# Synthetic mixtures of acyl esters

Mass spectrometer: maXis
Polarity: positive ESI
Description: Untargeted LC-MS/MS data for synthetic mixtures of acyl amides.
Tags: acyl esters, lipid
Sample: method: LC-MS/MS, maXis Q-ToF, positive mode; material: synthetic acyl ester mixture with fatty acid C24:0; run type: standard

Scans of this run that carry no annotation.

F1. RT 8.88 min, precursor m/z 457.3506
strong (>30%): 457.3511
medium (5-30%): 209.0804 237.1050 255.1202 331.1782

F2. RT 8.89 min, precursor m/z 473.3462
strong (>30%): 473.3457
medium (5-30%): 471.3389 181.0892

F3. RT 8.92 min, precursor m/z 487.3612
strong (>30%): 487.3612

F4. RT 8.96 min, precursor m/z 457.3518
strong (>30%): 457.3491
medium (5-30%): 181.0823
weak (<5%): 237.1121 255.1184 253.1066 196.1024 267.1190

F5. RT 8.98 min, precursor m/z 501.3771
strong (>30%): 501.3761
medium (5-30%): 181.0812
weak (<5%): 253.1046 251.1275 197.0776 255.1211 179.1031 499.3611

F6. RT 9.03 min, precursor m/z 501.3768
strong (>30%): 501.3772
medium (5-30%): 237.1130 181.0853 255.1233 209.0802 197.0793 499.3654
weak (<5%): 251.1224 195.0931 253.1025 193.0871

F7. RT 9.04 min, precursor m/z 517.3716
strong (>30%): 517.3722
medium (5-30%): 515.3568 179.0688 181.0841
weak (<5%): 515.4487 461.2563 179.1046 163.0718 309.1677 515.2538 205.1180

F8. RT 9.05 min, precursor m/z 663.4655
strong (>30%): 663.4654
medium (5-30%): 661.4380 660.5316 661.4943 349.1651 661.3840 221.1153 197.0742
weak (<5%): 177.0869 209.0817 421.2207 267.1196 329.1575

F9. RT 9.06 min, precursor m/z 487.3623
strong (>30%): 487.3615
weak (<5%): 485.3512 305.1600 179.0686 193.0798 277.1452 209.0848

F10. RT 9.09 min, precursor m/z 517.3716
strong (>30%): 517.3721
medium (5-30%): 515.3568 515.4516 181.0831
weak (<5%): 179.0678 195.1025 255.1190 271.1163

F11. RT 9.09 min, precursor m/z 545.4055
strong (>30%): 545.4038
weak (<5%): 223.0934 543.3931 181.0851

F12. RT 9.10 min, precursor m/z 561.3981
strong (>30%): 561.3981
medium (5-30%): 559.3823
weak (<5%): 559.3110 221.1008 177.0904 501.3915 558.4764

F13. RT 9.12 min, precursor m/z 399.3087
strong (>30%): 399.3099
weak (<5%): 397.1868 209.0765 267.1164 197.0802 183.0627

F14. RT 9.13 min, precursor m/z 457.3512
strong (>30%): 457.3513
medium (5-30%): 197.0766 179.0670 455.3405
weak (<5%): 455.2248 267.1213 454.4384 181.0844 209.0805 255.1241

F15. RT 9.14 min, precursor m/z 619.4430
strong (>30%): 619.4401
medium (5-30%): 540.0005
weak (<5%): 237.1083 617.3693 617.4266 558.0187 307.1521 477.9995 393.9723 349.1558 415.2626 197.0829

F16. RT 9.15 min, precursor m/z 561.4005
strong (>30%): 561.3983
medium (5-30%): 559.3950
weak (<5%): 559.2913 181.0856 558.4912 255.1184 559.5302 295.1572 501.3558

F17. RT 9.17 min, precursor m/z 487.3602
strong (>30%): 487.3619
weak (<5%): 179.0670 485.3403 197.0760 183.0522 485.3764 279.1190 431.2592

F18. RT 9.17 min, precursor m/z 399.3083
strong (>30%): 399.3076
medium (5-30%): 237.1109
weak (<5%): 209.0752 309.1341 397.1868 207.0983 267.1249

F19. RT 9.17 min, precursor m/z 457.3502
strong (>30%): 457.3481
medium (5-30%): 197.0773 207.0987
weak (<5%): 209.0754 181.0790 269.1333 325.1711 223.0928 180.0742 455.3378

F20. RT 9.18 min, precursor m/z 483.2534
strong (>30%): 237.1081 195.0979 163.0717 179.0728 179.1032 235.1278 480.2553 481.2957 193.0849 293.1696
medium (5-30%): 177.0861 481.2556 181.0930

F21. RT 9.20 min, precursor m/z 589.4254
strong (>30%): 589.4283
medium (5-30%): 587.4703 197.0782
weak (<5%): 209.0809 587.3094 263.1241 255.1179 323.1454 311.1535

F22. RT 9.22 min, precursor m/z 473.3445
strong (>30%): 473.3426
medium (5-30%): 471.3345
weak (<5%): 283.1164 223.0950 471.2691

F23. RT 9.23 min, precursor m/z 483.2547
strong (>30%): 481.2662 235.1312 251.1270 179.1039 295.1513 237.1091 293.1252 353.1928 209.0754 239.0862 181.0819 255.1229

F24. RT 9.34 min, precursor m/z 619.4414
strong (>30%): 619.4392
medium (5-30%): 540.0058
weak (<5%): 617.4376 558.0176 193.0833 617.3229 177.0906 329.1624 253.1075 179.0684 321.1719 295.1514 305.2077 293.1336 305.1540

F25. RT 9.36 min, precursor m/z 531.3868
strong (>30%): 531.3866
weak (<5%): 529.3621 529.4228 529.4555 341.1590 197.0688 445.2902

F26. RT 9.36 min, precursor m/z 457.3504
strong (>30%): 457.3499
medium (5-30%): 195.0972
weak (<5%): 267.1217 197.0765 221.0689 255.1257 253.1050

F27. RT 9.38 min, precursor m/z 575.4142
strong (>30%): 575.4113
weak (<5%): 573.4016 183.0616 329.1583 181.0842 573.3336 253.1104 237.1106 369.1949 573.5068 279.1680

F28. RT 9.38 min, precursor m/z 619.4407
strong (>30%): 619.4380
weak (<5%): 195.1000 540.0046 237.1096 617.4312 193.0830 329.1563 221.1183 617.2797 197.0832 617.5068

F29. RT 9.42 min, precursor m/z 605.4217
strong (>30%): 605.4209
medium (5-30%): 603.4052
weak (<5%): 602.4975 603.5229 265.1407

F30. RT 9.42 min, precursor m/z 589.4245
strong (>30%): 589.4276
weak (<5%): 587.3459 587.5084 325.1609 295.1519 197.0810 211.0942 385.2000 469.3512 251.1266

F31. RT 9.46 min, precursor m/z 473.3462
strong (>30%): 473.3430
medium (5-30%): 471.3319 255.1169
weak (<5%): 417.2625 471.2943

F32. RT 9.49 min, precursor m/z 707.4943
strong (>30%): 707.4916
medium (5-30%): 705.4872 191.0685 197.0798 351.1792 705.4058 705.3582 451.2253

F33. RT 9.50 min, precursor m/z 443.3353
strong (>30%): 443.3330
weak (<5%): 441.2352 181.0833 255.1237 197.0787 163.0751 261.1311 237.1119 179.0673 195.0980

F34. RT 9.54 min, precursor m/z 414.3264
strong (>30%): 414.3289
medium (5-30%): 253.1027

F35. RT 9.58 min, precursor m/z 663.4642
strong (>30%): 663.4660
medium (5-30%): 661.4522 495.2638
weak (<5%): 305.2203 179.0662 237.1084 253.1029 311.1446

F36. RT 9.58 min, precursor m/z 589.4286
strong (>30%): 589.4275
medium (5-30%): 587.4970 587.3411
weak (<5%): 329.1549 529.4157 181.0824

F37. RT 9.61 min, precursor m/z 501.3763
strong (>30%): 501.3760
weak (<5%): 181.0865 197.0786 335.2218 193.0853

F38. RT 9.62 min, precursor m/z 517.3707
strong (>30%): 517.3735
medium (5-30%): 515.3807 515.4414
weak (<5%): 515.2983 181.0859 193.0835 253.1001 207.0970

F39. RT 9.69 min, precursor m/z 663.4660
strong (>30%): 663.4637 661.5358
medium (5-30%): 293.1732 505.4281 661.3874 495.2675 619.4946 661.4623 291.1177
weak (<5%): 255.1174 251.1280 283.1495

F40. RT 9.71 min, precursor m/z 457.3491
strong (>30%): 457.3481
medium (5-30%): 197.0764
weak (<5%): 181.0826 455.2860 209.0792 255.1158 325.1525
